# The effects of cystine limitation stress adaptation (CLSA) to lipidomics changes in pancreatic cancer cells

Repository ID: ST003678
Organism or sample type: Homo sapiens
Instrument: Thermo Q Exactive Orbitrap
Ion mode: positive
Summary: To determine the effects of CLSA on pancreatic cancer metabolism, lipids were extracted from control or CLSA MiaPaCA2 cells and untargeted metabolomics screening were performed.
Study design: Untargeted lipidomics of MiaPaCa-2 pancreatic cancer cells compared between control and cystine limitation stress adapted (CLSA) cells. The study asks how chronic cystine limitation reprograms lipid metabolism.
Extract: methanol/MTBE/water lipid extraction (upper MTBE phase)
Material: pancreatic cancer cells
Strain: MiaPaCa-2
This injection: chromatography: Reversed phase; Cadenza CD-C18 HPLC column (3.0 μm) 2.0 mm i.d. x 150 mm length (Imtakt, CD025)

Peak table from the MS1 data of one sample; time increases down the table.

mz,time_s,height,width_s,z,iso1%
378.2852,1611,4.3e5,13,-,-
422.3267,1611,4.2e5,22,-,-
230.2115,1611,4.1e5,53,-,-
152.1071,1611,4.1e5,22,-,-
408.2595,1611,4.1e5,28,-,-
328.2483,1611,3.9e5,48,-,-
392.3000,1611,3.3e5,22,-,-
435.2787,1611,3.3e5,30,-,-
844.6795,1614,3.6e6,9,-,-
754.7300,1614,2.7e6,12,-,-
1362.9444,1614,2.2e6,12,1,82
936.8604,1614,1.3e6,12,-,-
752.7694,1614,1.1e6,10,-,-
492.4051,1614,1.0e6,39,1,37
686.6437,1614,7.1e5,10,-,-
920.8246,1614,7.1e5,50,1,68
962.8752,1614,6.4e5,28,-,-
1004.9200,1614,5.9e5,22,-,-
880.7969,1614,5.5e5,22,-,-
338.3417,1614,5.1e5,41,-,-
192.1748,1614,4.9e5,41,-,-
494.3332,1614,3.3e5,23,-,-
383.3308,1618,4.3e6,14,1,29
420.2960,1618,1.2e6,47,-,-
978.9049,1618,1.1e6,12,1,69
770.7365,1618,7.8e5,16,-,-
168.1384,1618,7.1e5,101,-,-
433.2993,1618,3.8e5,22,-,-
935.8470,1618,3.8e5,64,-,-
466.3016,1618,3.7e5,30,-,-
786.6015,1618,3.5e5,62,-,-
768.7229,1620,1.6e6,15,-,-
934.8011,1620,1.2e6,9,-,-
141.1387,1620,1.1e6,95,-,-
227.2118,1620,5.1e5,47,-,-
378.3004,1620,5.1e5,42,-,-
938.8719,1620,4.9e5,12,-,-
374.2174,1620,4.6e5,22,-,-
430.2802,1620,4.5e5,30,-,-
317.2801,1620,3.4e5,39,-,-
552.3379,1620,3.3e5,26,-,-
366.2488,1620,3.3e5,22,-,-
967.8205,1623,3.4e6,13,1,68
968.7700,1623,1.8e6,14,-,-
990.8681,1623,1.1e6,18,-,-
736.6820,1623,1.1e6,11,-,-
1052.8650,1623,8.1e5,11,-,-
223.2170,1623,7.8e5,83,-,-
316.1757,1623,4.4e5,33,-,-
158.1540,1623,4.3e5,62,-,-
418.2438,1623,4.0e5,41,-,-
196.2061,1623,3.9e5,88,-,-
842.7235,1625,3.5e6,17,1,64
942.8090,1625,2.3e6,17,-,-
760.5859,1625,7.3e5,11,-,-
171.1574,1625,6.1e5,50,-,-
156.1384,1629,1.9e6,252,-,-
226.2166,1629,1.7e6,293,-,-
221.1173,1629,1.5e6,354,-,-
894.8091,1629,1.4e6,40,1,56
979.9084,1629,8.1e5,11,-,-
416.3008,1629,8.1e5,42,-,-
534.3278,1629,7.7e5,20,-,-
508.3121,1629,7.0e5,36,-,-
964.8535,1631,4.7e6,9,-,-
996.8008,1631,2.4e6,14,1,62
936.8217,1631,1.9e6,14,1,58
923.8100,1631,1.0e6,11,-,-
240.2323,1631,9.4e5,117,-,-
405.2681,1631,5.9e5,39,-,-
970.7862,1634,5.3e6,11,1,73
854.7450,1634,4.2e6,11,1,53
938.8381,1634,3.6e6,11,-,-
1054.8798,1634,2.1e6,14,-,-
332.2069,1634,1.0e6,44,-,-
199.1806,1634,8.3e5,16,-,-
420.3323,1634,7.7e5,40,-,-
178.1591,1634,7.3e5,14,-,-
808.7395,1637,4.9e6,8,1,47
834.7549,1637,4.8e6,14,1,66
836.7687,1637,4.6e6,8,1,58
860.7706,1637,3.7e6,17,1,65
944.7705,1637,2.9e6,12,1,66
823.7580,1637,1.9e6,11,-,-
1028.8620,1637,1.4e6,20,1,49
868.7974,1637,1.1e6,17,1,58
218.1388,1637,4.9e5,35,-,-
886.7874,1640,2.7e6,29,-,-
766.7633,1642,5.3e6,8,-,-
750.6977,1642,5.3e6,10,1,49
962.8174,1642,4.0e6,13,1,64
824.7704,1642,3.0e6,10,-,-
976.8330,1642,2.8e6,13,1,73
724.7175,1642,2.6e6,8,-,-
990.8484,1642,2.5e6,23,1,88
882.7551,1642,1.3e6,15,-,-
738.7339,1642,1.2e6,11,-,-
380.2281,1642,9.0e5,16,-,-
936.8021,1645,5.2e6,11,1,64
1030.8798,1645,3.8e6,13,1,96
950.8133,1645,3.6e6,23,1,70
808.7754,1645,2.6e6,11,1,49
1016.8623,1645,1.4e6,16,1,93
1002.8492,1645,1.3e6,13,-,-
452.2494,1645,6.2e5,30,-,-
767.7321,1645,4.8e5,11,-,-
394.2438,1645,3.7e5,15,-,-
192.1748,1645,3.2e5,21,-,-
988.8333,1648,1.6e6,13,1,88
1056.8960,1648,1.6e6,18,1,73
244.1909,1648,1.0e6,21,-,-
223.2169,1648,9.2e5,13,-,-
348.2382,1648,9.0e5,13,-,-
173.2095,1648,8.4e5,16,-,-
504.3172,1648,3.4e5,10,-,-
698.6664,1651,3.7e6,10,-,-
712.6031,1651,2.1e6,10,-,-
383.3307,1651,2.0e6,10,-,-
360.2383,1651,1.4e6,10,-,-
1014.8479,1651,8.0e5,24,-,-
450.3065,1651,5.7e5,15,-,-
858.7560,1653,4.9e6,12,1,47
865.8056,1653,3.5e6,13,-,-
998.8176,1653,2.8e6,10,1,62
197.2014,1653,1.9e6,129,-,-
223.0966,1653,6.6e5,15,-,-
1032.8951,1656,5.1e6,10,1,74
934.7844,1656,3.4e6,10,1,67
1018.8773,1656,3.1e6,12,1,63
928.7750,1656,2.6e6,10,-,-
369.3518,1656,1.0e6,18,-,-
926.8178,1658,4.4e6,13,1,71
908.7697,1658,3.8e6,10,1,77
1392.9898,1658,1.8e6,8,-,-
1058.9095,1658,1.0e6,14,-,-
235.1693,1660,9.2e5,55,-,-
954.7914,1662,2.0e6,13,-,-
933.8598,1662,1.9e6,11,-,-
713.6066,1662,1.0e6,18,-,-
929.8359,1664,4.4e6,25,-,-
1000.8313,1664,1.4e6,20,1,49
937.8045,1665,1.8e6,8,-,-
974.8160,1667,3.5e6,22,1,94
1059.9139,1667,4.4e5,14,-,-
1032.8953,1669,5.3e6,11,-,-
910.7856,1669,4.3e6,9,1,85
991.8517,1669,1.8e6,8,-,-
360.2376,1669,1.1e6,13,-,-
867.8104,1669,5.2e5,13,-,-
153.1386,1671,4.9e6,30,-,-
824.7719,1671,4.7e6,6,1,46
978.8466,1671,4.1e6,11,1,90
884.7702,1671,2.9e6,22,1,79
362.2538,1671,5.9e5,13,-,-
348.2380,1671,4.8e5,13,-,-
710.7018,1673,1.5e6,9,-,-
182.1904,1673,1.1e6,15,-,-
939.8170,1675,4.4e6,11,-,-
953.8311,1675,3.6e6,11,-,-
938.8161,1675,3.4e6,22,-,-
295.2098,1675,1.3e6,13,-,-
420.2594,1675,1.1e6,13,-,-
217.1071,1675,5.7e5,10,-,-
1020.8944,1678,4.0e6,11,1,79
183.1856,1678,1.3e6,37,-,-
251.1852,1678,8.8e5,13,-,-
912.8008,1680,5.3e6,13,1,68
958.8234,1680,5.0e6,13,-,-
906.7916,1680,2.4e6,9,1,55
221.1172,1680,1.7e6,19,-,-
1002.8455,1680,1.7e6,11,-,-
782.7234,1682,5.1e6,6,-,-
234.1333,1682,6.7e5,18,-,-
169.1696,1684,1.8e6,6,-,-
664.6025,1688,5.2e6,7,-,-
961.8897,1688,2.5e6,11,-,-
856.7747,1691,2.2e6,13,-,-
204.1230,1691,7.4e5,16,-,-
994.8764,1693,2.5e6,11,-,-
758.6809,1695,5.4e6,6,-,-
1023.9120,1695,1.7e6,11,-,-
169.1699,1695,8.9e5,14,-,-
278.1600,1695,6.0e5,14,-,-
960.8366,1698,4.3e6,7,-,-
968.8623,1698,4.1e6,11,1,78
934.8227,1698,2.9e6,11,-,-
935.8251,1698,2.9e6,9,-,-
420.3320,1698,1.6e6,26,-,-
1004.8620,1698,1.3e6,9,-,-
156.1384,1698,1.2e6,13,-,-
1036.9255,1699,4.6e6,11,1,72
940.8316,1699,4.6e6,9,1,49
832.7755,1699,2.5e6,9,-,-
806.7595,1699,2.0e6,9,-,-
983.8825,1699,1.8e6,11,-,-
171.1492,1699,7.1e5,11,-,-
943.8470,1702,4.7e6,17,-,-
998.9083,1702,4.3e6,13,1,65
1012.9223,1704,4.7e6,13,1,80
212.2009,1704,2.0e6,12,-,-
